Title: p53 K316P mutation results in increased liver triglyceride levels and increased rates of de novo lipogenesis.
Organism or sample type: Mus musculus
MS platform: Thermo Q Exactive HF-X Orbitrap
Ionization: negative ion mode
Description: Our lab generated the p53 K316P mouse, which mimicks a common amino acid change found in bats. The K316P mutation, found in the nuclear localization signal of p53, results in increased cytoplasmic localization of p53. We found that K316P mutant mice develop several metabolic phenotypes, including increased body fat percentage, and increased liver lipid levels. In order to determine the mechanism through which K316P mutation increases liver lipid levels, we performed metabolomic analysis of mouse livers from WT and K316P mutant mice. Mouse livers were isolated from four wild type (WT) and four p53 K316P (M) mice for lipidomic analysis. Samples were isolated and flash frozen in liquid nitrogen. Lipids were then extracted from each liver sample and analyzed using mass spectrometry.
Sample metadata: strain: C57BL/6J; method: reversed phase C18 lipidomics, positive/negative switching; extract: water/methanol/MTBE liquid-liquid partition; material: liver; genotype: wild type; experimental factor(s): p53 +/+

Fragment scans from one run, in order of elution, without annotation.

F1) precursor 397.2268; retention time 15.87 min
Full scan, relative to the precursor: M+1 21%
60.986 / 82
96.959 / 485
107.938 / 68
216.026 / 233
216.052 / 177
247.083 / 70
259.033 / 91
339.197 / 126
356.980 / 112
376.985 / 116
397.226 / 999

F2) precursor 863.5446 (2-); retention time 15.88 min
61.009 / 486
61.011 / 622
68.811 / 340
128.616 / 346
181.960 / 379
201.677 / 329
213.014 / 999
417.079 / 414
424.358 / 368
435.029 / 381
505.769 / 402
685.734 / 420

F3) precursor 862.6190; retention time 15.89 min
61.008 / 585
61.011 / 480
77.083 / 336
111.098 / 379
213.014 / 999
266.783 / 400
347.001 / 497

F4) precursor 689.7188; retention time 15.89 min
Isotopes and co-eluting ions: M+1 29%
59.917 / 474
61.010 / 999
143.016 / 459
234.120 / 536
302.192 / 877
331.380 / 481
463.568 / 566

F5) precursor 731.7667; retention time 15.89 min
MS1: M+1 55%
57.072 / 701
61.005 / 999
61.008 / 904
116.067 / 656
471.280 / 797
593.669 / 729

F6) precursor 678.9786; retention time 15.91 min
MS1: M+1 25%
61.016 / 80
156.075 / 35
166.992 / 999
188.239 / 35
314.987 / 184
325.980 / 38
627.111 / 40
678.975 / 115

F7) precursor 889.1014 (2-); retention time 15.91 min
123.691 / 162
150.872 / 150
215.581 / 303
215.606 / 574
227.202 / 999
302.192 / 171
314.194 / 158
359.256 / 145
461.405 / 149
652.390 / 231
655.831 / 163
774.998 / 288

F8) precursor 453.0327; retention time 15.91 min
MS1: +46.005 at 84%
71.962 / 74
105.879 / 84
122.027 / 90
143.011 / 262
213.014 / 513
302.227 / 91
355.751 / 90
453.035 / 999

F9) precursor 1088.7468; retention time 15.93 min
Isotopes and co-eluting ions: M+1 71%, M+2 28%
101.071 / 328
143.118 / 598
155.081 / 489
186.124 / 519
197.129 / 999
256.202 / 411
281.300 / 297
301.839 / 314
328.658 / 296
356.662 / 272
369.292 / 356
893.621 / 490
1088.745 / 655

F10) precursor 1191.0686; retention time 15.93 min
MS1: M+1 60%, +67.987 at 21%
173.881 / 712
199.914 / 582
218.836 / 999
313.854 / 595
540.681 / 596
552.059 / 614

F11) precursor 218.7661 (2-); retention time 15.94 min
58.972 / 187
83.525 / 195
106.169 / 220
113.577 / 236
132.990 / 364
144.616 / 196
170.987 / 480
178.992 / 569
198.981 / 999
198.999 / 686

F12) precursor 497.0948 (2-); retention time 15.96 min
60.885 / 70
60.888 / 112
124.659 / 60
133.729 / 57
137.881 / 55
171.983 / 121
186.626 / 71
195.023 / 82
213.014 / 999
215.302 / 474
227.078 / 65
255.181 / 66
497.097 / 683

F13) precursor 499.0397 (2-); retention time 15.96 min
52.046 / 138
60.887 / 241
125.097 / 196
135.903 / 146
181.505 / 154
215.287 / 999
231.448 / 142
302.096 / 162
302.234 / 158
438.985 / 244
453.034 / 879
484.627 / 185

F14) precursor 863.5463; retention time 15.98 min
93.953 / 424
213.014 / 798
216.889 / 999
216.913 / 959
275.808 / 419
475.132 / 555
525.967 / 459
606.327 / 526
851.244 / 450

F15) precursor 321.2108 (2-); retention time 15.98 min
51.510 / 28
60.739 / 48
96.959 / 509
137.551 / 28
216.876 / 59
216.900 / 63
240.987 / 34
252.988 / 34
254.986 / 57
267.522 / 32
272.995 / 34
280.983 / 29
300.990 / 58
321.210 / 999

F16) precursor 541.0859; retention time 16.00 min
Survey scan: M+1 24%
152.900 / 31
195.023 / 115
212.992 / 57
213.014 / 760
231.024 / 54
257.004 / 65
321.846 / 33
447.446 / 34
452.244 / 32
478.993 / 46
497.096 / 999
500.186 / 33

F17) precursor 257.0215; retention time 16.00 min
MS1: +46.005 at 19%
92.994 / 101
140.996 / 113
190.992 / 119
213.014 / 999
215.797 / 87
216.988 / 281
218.945 / 217
228.989 / 191
257.021 / 557

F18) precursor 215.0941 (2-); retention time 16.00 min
61.008 / 342
62.973 / 126
76.889 / 125
116.994 / 164
125.872 / 305
128.995 / 360
130.625 / 152
160.554 / 124
166.992 / 505
169.388 / 141
182.857 / 315
194.742 / 128
194.987 / 999
195.006 / 197

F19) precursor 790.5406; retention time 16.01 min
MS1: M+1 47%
61.005 / 999
146.119 / 527
162.050 / 513
303.004 / 547
427.802 / 539

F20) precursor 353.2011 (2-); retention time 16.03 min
51.169 / 30
58.910 / 25
61.018 / 46
74.056 / 23
96.959 / 327
122.975 / 32
266.985 / 43
302.193 / 44
312.987 / 32
332.996 / 30
353.201 / 999

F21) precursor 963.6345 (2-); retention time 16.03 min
146.489 / 179
159.840 / 172
206.804 / 194
210.017 / 783
225.186 / 273
227.202 / 999
435.564 / 215
470.069 / 191
615.670 / 182
770.259 / 216
849.532 / 273
1018.820 / 187
1201.380 / 182
1454.794 / 191

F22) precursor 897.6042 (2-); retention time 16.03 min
172.816 / 253
200.502 / 247
227.202 / 999
228.627 / 243
236.283 / 254
302.185 / 340
487.391 / 248
608.812 / 306
636.596 / 247
679.415 / 383
786.552 / 256

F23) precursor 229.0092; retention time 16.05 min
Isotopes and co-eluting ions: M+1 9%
229.009 / 999

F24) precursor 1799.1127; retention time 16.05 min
132.741 / 506
158.925 / 682
166.498 / 485
239.385 / 506
260.501 / 495
298.821 / 537
552.582 / 554
1338.447 / 564
1378.616 / 574
1567.894 / 567
1799.091 / 999

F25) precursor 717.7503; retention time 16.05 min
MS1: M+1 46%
57.938 / 404
61.010 / 999
83.979 / 427
92.941 / 422
113.944 / 450
302.193 / 917
717.753 / 510

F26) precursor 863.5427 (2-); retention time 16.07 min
60.753 / 342
73.403 / 268
74.565 / 287
76.898 / 272
111.115 / 285
124.227 / 293
203.292 / 293
213.014 / 539
216.677 / 572
216.703 / 999
223.988 / 317
234.983 / 340
327.991 / 282
435.023 / 390

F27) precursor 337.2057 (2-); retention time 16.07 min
60.799 / 64
68.867 / 34
77.695 / 31
96.959 / 257
99.443 / 32
130.190 / 33
157.244 / 30
216.035 / 112
216.061 / 73
266.988 / 59
276.988 / 36
296.998 / 38
316.980 / 199
337.206 / 999

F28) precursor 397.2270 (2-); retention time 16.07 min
61.010 / 92
70.849 / 84
96.959 / 414
98.360 / 82
179.621 / 98
216.019 / 104
216.056 / 108
242.220 / 83
302.194 / 168
302.270 / 93
306.442 / 84
339.201 / 118
376.987 / 164
397.227 / 999

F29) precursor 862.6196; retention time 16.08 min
79.915 / 312
172.962 / 344
213.015 / 450
218.846 / 999
319.118 / 348
583.743 / 362

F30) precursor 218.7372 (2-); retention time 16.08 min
58.436 / 234
60.608 / 258
62.734 / 216
73.398 / 265
74.838 / 223
85.069 / 214
132.989 / 272
154.991 / 392
170.987 / 550
178.993 / 552
181.741 / 220
190.992 / 393
198.982 / 999
198.999 / 826

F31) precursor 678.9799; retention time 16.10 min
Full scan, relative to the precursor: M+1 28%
61.013 / 38
61.016 / 62
74.009 / 34
166.992 / 999
205.232 / 42
285.185 / 42
302.188 / 127
314.986 / 182
410.339 / 41
490.477 / 39
648.963 / 39
678.974 / 129

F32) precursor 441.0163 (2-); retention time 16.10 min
50.955 / 61
60.834 / 116
96.959 / 240
181.913 / 59
215.656 / 100
215.681 / 238
230.220 / 59
239.031 / 62
441.016 / 999

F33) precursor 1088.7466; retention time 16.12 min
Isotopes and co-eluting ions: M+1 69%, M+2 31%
143.118 / 559
155.081 / 558
197.129 / 999
256.202 / 477
290.167 / 236
310.217 / 362
321.306 / 317
1088.748 / 423

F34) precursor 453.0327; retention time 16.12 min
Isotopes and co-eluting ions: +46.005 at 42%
61.010 / 161
112.984 / 85
123.972 / 75
143.010 / 302
210.899 / 88
213.014 / 482
302.233 / 162
334.248 / 82
453.035 / 999

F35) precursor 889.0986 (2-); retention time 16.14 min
199.169 / 227
227.201 / 999
291.142 / 226
302.236 / 278
328.733 / 169
652.391 / 255
706.215 / 223
799.461 / 195
1579.661 / 233

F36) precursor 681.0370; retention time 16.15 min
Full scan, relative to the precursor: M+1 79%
61.010 / 999
63.992 / 505
84.982 / 443
250.146 / 466
452.040 / 610
464.282 / 446
534.666 / 518

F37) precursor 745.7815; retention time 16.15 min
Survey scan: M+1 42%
61.006 / 999
114.991 / 435
265.312 / 446
478.919 / 458
583.869 / 455

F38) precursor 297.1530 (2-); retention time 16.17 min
61.010 / 49
65.550 / 19
78.747 / 19
120.362 / 17
183.012 / 107
183.138 / 26
184.019 / 26
190.992 / 21
236.996 / 19
248.994 / 25
256.025 / 25
256.981 / 80
276.991 / 60
297.153 / 999

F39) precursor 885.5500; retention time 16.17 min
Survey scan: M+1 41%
157.058 / 925
368.855 / 999
537.649 / 821
549.111 / 919

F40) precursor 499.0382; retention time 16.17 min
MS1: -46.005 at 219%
57.039 / 206
105.138 / 168
121.029 / 179
143.966 / 193
213.014 / 217
233.948 / 189
301.179 / 196
453.032 / 999

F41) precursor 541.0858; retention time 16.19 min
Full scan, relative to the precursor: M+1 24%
58.022 / 33
80.994 / 38
88.886 / 32
195.023 / 117
213.014 / 763
231.024 / 45
257.005 / 47
497.096 / 999
497.178 / 48

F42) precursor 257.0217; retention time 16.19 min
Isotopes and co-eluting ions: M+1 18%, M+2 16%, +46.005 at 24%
162.888 / 134
175.862 / 109
190.992 / 137
213.014 / 999
216.989 / 344
218.940 / 171
228.988 / 131
236.997 / 98
257.021 / 530

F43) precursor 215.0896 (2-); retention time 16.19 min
61.009 / 327
61.146 / 164
63.110 / 163
69.288 / 176
96.475 / 159
116.995 / 219
119.887 / 181
125.872 / 317
128.995 / 324
166.992 / 818
168.768 / 151
182.859 / 332
194.987 / 999
195.005 / 235

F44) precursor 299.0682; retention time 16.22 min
61.009 / 99
213.014 / 94
232.986 / 54
238.992 / 48
253.255 / 76
257.022 / 999
278.986 / 464
299.069 / 411

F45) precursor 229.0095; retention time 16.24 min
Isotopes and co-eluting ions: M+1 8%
229.009 / 999

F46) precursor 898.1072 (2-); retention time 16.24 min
158.925 / 278
172.765 / 224
199.171 / 401
227.201 / 999
302.237 / 597
321.253 / 239
679.404 / 615
1611.785 / 332

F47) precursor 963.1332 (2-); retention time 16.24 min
210.018 / 779
227.202 / 999
271.510 / 265
302.197 / 393
320.297 / 238
521.042 / 250
753.610 / 258
834.891 / 245
849.029 / 245
891.010 / 263

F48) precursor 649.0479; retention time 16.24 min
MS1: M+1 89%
54.894 / 135
61.007 / 341
123.970 / 128
196.145 / 134
302.236 / 223
435.022 / 203
443.651 / 128
462.182 / 124
537.594 / 135
628.397 / 134
649.045 / 999

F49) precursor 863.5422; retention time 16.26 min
61.007 / 999
61.010 / 451
84.946 / 422
213.015 / 836
302.244 / 644
450.388 / 420
735.094 / 417

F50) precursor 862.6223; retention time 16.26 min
61.008 / 567
61.011 / 618
69.069 / 430
89.023 / 356
92.991 / 373
97.853 / 398
213.014 / 999
226.064 / 386
451.120 / 400
592.219 / 425
716.790 / 523

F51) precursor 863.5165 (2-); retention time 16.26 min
193.007 / 116
213.014 / 999
214.018 / 42
216.052 / 122
257.005 / 42
347.013 / 138
367.017 / 163
385.009 / 38
387.025 / 80
407.031 / 43
435.023 / 328
580.048 / 51
649.048 / 39
682.044 / 68

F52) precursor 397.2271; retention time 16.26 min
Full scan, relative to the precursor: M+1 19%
96.959 / 476
356.981 / 95
376.988 / 124
397.226 / 999

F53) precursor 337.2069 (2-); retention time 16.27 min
60.750 / 60
82.963 / 32
96.959 / 288
114.820 / 34
216.684 / 162
266.987 / 63
271.411 / 36
276.987 / 37
296.998 / 85
316.981 / 188
337.206 / 999

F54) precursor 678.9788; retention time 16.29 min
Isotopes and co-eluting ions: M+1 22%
61.015 / 70
94.109 / 41
166.992 / 999
277.062 / 34
314.986 / 180
325.941 / 32
678.977 / 121

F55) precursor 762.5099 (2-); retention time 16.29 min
53.059 / 360
60.234 / 385
61.008 / 999
83.056 / 360
85.389 / 404
90.086 / 376
108.548 / 476
149.521 / 402
649.462 / 454

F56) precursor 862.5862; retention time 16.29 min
60.905 / 409
213.014 / 999
331.989 / 369
368.788 / 366
504.581 / 440

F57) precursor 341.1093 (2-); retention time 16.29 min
59.013 / 601
60.754 / 174
71.013 / 327
89.023 / 999
101.023 / 200
113.024 / 234
119.034 / 304
179.056 / 250
216.629 / 537
236.996 / 140
254.985 / 167
300.990 / 374
320.992 / 211
341.108 / 142

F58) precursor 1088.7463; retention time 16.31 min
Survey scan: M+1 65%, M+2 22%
88.040 / 241
101.071 / 301
143.118 / 454
144.103 / 273
155.081 / 797
172.109 / 255
186.125 / 441
192.810 / 245
197.129 / 999
426.036 / 293
508.352 / 502
687.785 / 313
893.620 / 388
1088.743 / 443

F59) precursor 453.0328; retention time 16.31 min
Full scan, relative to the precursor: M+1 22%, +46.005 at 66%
61.016 / 106
61.019 / 102
112.985 / 91
143.011 / 316
213.014 / 464
302.242 / 236
453.034 / 999

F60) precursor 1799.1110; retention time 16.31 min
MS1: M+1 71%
158.925 / 999
178.916 / 468
191.497 / 424
231.020 / 496
713.247 / 853
1140.360 / 553
1665.307 / 583
